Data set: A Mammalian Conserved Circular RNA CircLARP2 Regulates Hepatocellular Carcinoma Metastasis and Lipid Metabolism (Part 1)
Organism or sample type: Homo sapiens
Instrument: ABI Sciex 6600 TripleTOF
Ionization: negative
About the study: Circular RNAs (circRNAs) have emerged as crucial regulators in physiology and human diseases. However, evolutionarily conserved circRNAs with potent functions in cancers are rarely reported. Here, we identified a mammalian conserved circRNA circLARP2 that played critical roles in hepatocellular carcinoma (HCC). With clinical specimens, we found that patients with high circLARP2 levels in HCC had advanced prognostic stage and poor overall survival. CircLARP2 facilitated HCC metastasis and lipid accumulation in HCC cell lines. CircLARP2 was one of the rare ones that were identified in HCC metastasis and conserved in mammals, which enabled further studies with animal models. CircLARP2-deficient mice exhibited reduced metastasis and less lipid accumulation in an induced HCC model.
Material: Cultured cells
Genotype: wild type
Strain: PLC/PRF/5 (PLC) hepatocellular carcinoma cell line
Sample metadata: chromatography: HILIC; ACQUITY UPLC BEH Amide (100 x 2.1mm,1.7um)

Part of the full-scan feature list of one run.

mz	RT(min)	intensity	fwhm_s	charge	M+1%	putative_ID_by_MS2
478.030	5.14	3.1e4	4	-	-
642.038	5.14	2.9e4	4	-	-
724.040	5.14	2.2e4	3	-	-
314.025	5.14	2.1e4	3	-	-
806.039	5.14	1.7e4	3	1	30
621.061	5.14	1.5e4	4	-	-
785.054	5.14	1.3e4	5	-	-
703.065	5.14	1.3e4	3	-	-
1030.074	5.14	1.3e4	5	1	33
866.061	5.16	2.0e4	4	1	52
225.023	5.16	1.7e4	15	-	-
948.060	5.16	1.5e4	4	-	-
471.032	5.17	4.9e4	13	-	-
307.028	5.17	4.8e4	14	1	8
385.817	5.17	1.5e4	15	-	-
799.048	5.18	3.7e4	17	-	-
140.582	5.18	1.2e4	27	-	-
635.042	5.19	6.8e4	16	1	17
228.051	5.19	1.6e4	4	-	-
305.023	5.20	3.6e6	23	1	6
387.026	5.20	3.0e6	21	1	8
633.036	5.20	2.2e6	16	-	-
881.056	5.20	2.9e4	16	-	-
1127.064	5.20	1.3e4	14	1	33
1003.061	5.20	1.0e4	10	-	-
717.046	5.21	6.8e4	16	1	16
224.024	5.21	6.7e4	20	-	-
657.005	5.21	1.6e4	4	-	-
1002.556	5.22	3.2e4	9	1	17
920.054	5.22	2.6e4	8	2	62
1125.564	5.22	2.1e4	10	2	182
1149.021	5.22	2.0e4	16	1	35
1166.554	5.22	1.9e4	8	1	20
961.564	5.22	1.8e4	9	-	-
973.044	5.22	1.1e4	7	1	15
986.010	5.22	1.0e4	4	1	43
1067.017	5.23	3.8e4	16	1	20
985.014	5.23	3.5e4	18	1	28
739.000	5.23	2.4e4	7	-	-
1043.561	5.23	1.9e4	10	1	24
574.999	5.23	1.0e4	7	-	-
551.032	5.25	2.3e6	16	1	12
469.029	5.25	2.1e6	19	1	9
715.040	5.25	1.8e6	15	1	14
797.044	5.25	8.9e5	14	1	16
879.048	5.25	5.0e5	14	1	20
961.052	5.25	3.6e5	12	1	22
634.041	5.25	2.5e5	17	-	-
1002.055	5.25	3.8e4	12	1	27
1084.055	5.25	3.7e4	10	1	28
1166.068	5.25	2.6e4	10	-	-
1084.559	5.25	2.1e4	10	1	31
961.543	5.25	1.5e4	4	1	20
1043.055	5.26	2.2e5	12	1	26
1125.059	5.26	1.4e5	12	1	29
1166.569	5.27	1.6e4	13	-	-
225.027	5.27	1.5e4	12	-	-
304.071	5.28	1.4e4	10	-	-
223.020	5.29	1.2e6	24	-	-
389.031	5.29	5.5e4	21	-	-
142.020	5.30	8.6e4	29	-	-
471.032	5.30	3.9e4	7	-	-
143.020	5.32	2.1e4	25	1	5
821.007	5.38	4.4e4	17	1	28
903.011	5.39	4.1e4	17	1	27
656.998	5.39	3.1e4	13	-	-
574.992	5.41	2.3e4	14	-	-
739.004	5.42	4.4e4	13	1	20
410.986	5.43	2.3e4	13	1	19
427.020	5.43	1.5e4	14	-	-
492.992	5.45	1.7e4	14	-	-
345.014	5.46	2.5e4	12	-	-
328.983	5.47	1.2e4	9	1	13
580.062	5.51	1.5e4	3	-	-
334.047	5.53	5.9e4	3	-	-
416.051	5.53	5.9e4	3	-	-
498.059	5.53	2.5e4	4	-	-
212.053	5.53	2.0e4	3	-	-
609.087	5.53	1.1e4	2	-	-
170.043	5.54	1.4e5	3	1	7
392.104	5.54	5.3e4	3	-	-
503.131	5.54	5.1e4	2	-	-
474.107	5.54	3.3e4	5	-	-
281.072	5.54	2.2e4	2	-	-
556.107	5.54	1.6e4	3	-	-
293.006	5.54	1.4e4	4	-	-
199.070	5.55	6.9e5	3	1	5
421.127	5.55	1.1e5	3	1	14
211.001	5.55	7.7e4	4	1	5
532.158	5.55	5.8e4	3	-	-
574.176	5.55	1.6e4	2	-	-
322.027	5.56	1.2e4	4	-	-
241.089	5.57	3.2e5	4	-	-
311.098	5.57	5.8e4	4	1	11
400.146	5.57	4.1e4	4	1	15
364.050	5.57	1.1e4	3	-	-
88.040	5.58	3.6e5	7	1	3
442.167	5.58	9.6e4	5	1	16
161.044	5.58	1.7e4	7	1	10
212.065	5.59	2.8e4	7	1	10
436.164	5.61	6.7e4	5	1	18
283.112	5.62	1.2e6	5	1	5
130.061	5.62	1.1e5	4	1	6
265.102	5.62	2.9e4	5	-	-
152.043	5.62	1.5e4	6	-	-
589.215	5.62	1.5e4	5	1	23
858.423	5.63	1.4e4	6	1	52
135.030	5.65	2.3e4	11	-	-
155.044	5.65	1.2e4	8	-	-	C6H7N2O3-
269.097	5.67	2.1e4	3	-	-
149.045	5.67	1.1e4	6	1	14
271.102	5.68	7.1e4	4	1	7
239.077	5.68	5.3e4	5	1	8	C8H15O8-
358.135	5.69	1.5e4	5	1	13	C12H24NO11-
200.053	5.71	2.4e4	8	1	8
257.086	5.71	2.2e4	4	-	-
276.068	5.72	1.0e4	7	1	16
259.089	5.73	1.0e6	7	1	5
118.050	5.73	6.7e5	13	1	4
275.064	5.73	1.3e4	9	-	-
400.131	5.74	4.3e4	6	1	14
541.168	5.74	1.4e4	5	1	19
430.156	5.75	3.5e5	5	1	13
311.096	5.76	1.9e4	5	1	17
245.093	5.76	1.4e4	5	-	-
161.045	5.76	1.1e4	5	1	11
595.143	5.77	1.7e4	5	1	34	C20H24N10O10P-
314.133	5.78	1.4e4	7	1	13
268.090	5.78	1.0e4	6	1	15
173.093	5.80	5.4e4	7	1	8
639.349	5.81	2.4e4	5	1	38
245.043	5.82	8.6e5	4	1	4	C6H14O8P-
386.081	5.82	5.2e4	3	1	11
896.486	5.84	5.9e4	5	1	50
74.024	5.85	4.3e5	7	1	2
215.064	5.85	2.6e4	7	1	9
290.087	5.86	1.7e4	5	1	14
171.039	5.87	1.0e4	7	1	7
155.046	5.88	1.6e4	14	-	-
279.099	5.90	1.2e4	5	1	19
128.036	5.91	1.5e4	6	1	7
165.040	5.91	1.4e4	41	-	-
162.077	5.91	1.3e4	6	1	8
447.209	5.93	1.4e4	8	1	24	C18H31N4O9-
217.119	5.93	1.3e4	5	1	13	C9H17N2O4-
460.165	5.93	1.1e4	4	-	-
195.050	5.98	7.6e4	11	1	6
61.988	5.98	1.6e4	24	-	-
501.193	5.98	1.2e4	6	1	18
164.038	6.04	1.1e4	9	-	-
548.256	6.06	1.5e4	4	1	26
145.061	6.08	1.1e4	6	1	6
392.166	6.11	4.3e4	5	1	14	C15H26N3O9-
104.035	6.13	1.9e4	9	-	-	C3H6NO3-
277.085	6.16	2.9e4	5	1	10
1054.557	6.16	2.6e4	4	1	48
797.418	6.17	2.3e4	3	1	34
245.075	6.20	4.0e4	3	1	7
231.059	6.20	4.0e4	3	-	-
361.136	6.21	4.0e4	4	1	11
242.079	6.22	4.6e5	5	1	6	C7H17NO6P-
316.115	6.22	1.9e5	5	1	9	C8H20NO6P [M+CH3COO]-
375.152	6.22	2.1e4	5	1	13
256.096	6.22	1.4e4	6	1	14	C8H19NO6P-
428.108	6.22	1.3e4	4	1	20
197.022	6.22	1.2e4	5	1	8
171.006	6.23	2.6e4	7	1	6
78.959	6.23	1.8e4	6	-	-
171.004	6.25	2.3e4	7	1	6
433.191	6.25	2.2e4	3	1	22
308.098	6.28	2.9e4	10	-	-
247.038	6.29	1.4e5	4	1	8	C8H11N2O5S-
183.040	6.29	6.0e4	5	1	7
169.061	6.29	2.4e4	8	-	-
213.051	6.29	1.5e4	8	-	-
139.050	6.29	1.1e4	7	1	8
378.152	6.32	4.1e4	4	1	14
367.104	6.33	1.7e5	5	-	-
422.177	6.33	3.9e4	4	1	17	C16H28N3O10-
309.107	6.33	3.6e4	6	1	15
366.109	6.34	2.8e4	6	-	-
383.113	6.34	1.6e4	8	1	22	S-adenosylhomocysteine, C14H20N6O5S [M-H]-
239.078	6.35	1.7e5	4	1	10
131.081	6.35	2.0e4	4	-	-
534.239	6.35	2.0e4	4	1	27
61.988	6.35	1.9e4	8	-	-
164.038	6.35	1.4e4	5	-	-
267.096	6.35	1.4e4	5	1	18	C10H16N2NaO5-
174.088	6.35	1.1e4	5	1	9
179.055	6.36	1.7e6	4	1	5
154.061	6.36	6.5e5	4	1	6
161.045	6.36	1.2e5	6	1	6
245.114	6.36	9.2e4	6	1	12	C10H17N2O5-
331.112	6.36	6.4e4	4	-	-
359.120	6.36	3.3e4	4	1	27
128.035	6.36	2.8e4	5	1	7
137.037	6.36	2.0e4	8	1	12	C6H5N2O2-
93.045	6.36	1.9e4	4	1	7
368.107	6.36	1.7e4	6	1	39
137.034	6.37	2.0e4	6	1	13	C6H5N2O2-
